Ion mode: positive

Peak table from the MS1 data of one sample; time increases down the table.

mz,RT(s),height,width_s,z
498.228,119,5.9e3,2,2
265.080,119,5.4e3,2,-
427.194,119,5.1e3,2,2
282.119,119,4.8e3,2,-
285.134,119,4.3e3,2,-
534.214,119,3.9e3,1,2
506.214,119,3.4e3,2,2
520.209,119,3.2e3,2,-
370.204,120,7.0e3,2,3
266.160,120,3.3e3,2,-
600.346,120,2.2e4,2,1
601.766,120,9.8e3,2,2
612.758,120,6.4e3,2,2
529.309,120,5.8e3,2,-
565.779,120,5.2e3,2,2
300.677,120,3.4e3,2,-
322.658,120,2.9e3,2,-
546.805,121,1.9e4,2,2
377.522,121,7.2e3,2,3
622.322,121,5.3e3,3,-
586.315,121,4.0e3,1,-
198.941,121,1.4e4,1,-
88.023,121,8.1e3,2,-
350.835,121,8.0e3,2,-
231.910,121,7.6e3,4,-
151.035,121,7.3e3,81,-
100.112,121,6.4e3,2,-
280.095,121,5.6e3,3,-
101.951,121,3.3e3,8,-
381.701,121,1.2e4,3,2
290.944,121,9.3e3,118,-
374.876,121,6.7e3,2,3
370.729,122,5.2e3,2,2
470.705,122,3.1e3,3,-
427.224,122,1.8e4,2,2
315.678,122,8.5e3,2,2
394.218,122,5.5e3,3,-
339.725,122,4.5e3,3,2
326.143,122,3.5e3,2,-
438.742,123,7.4e3,2,-
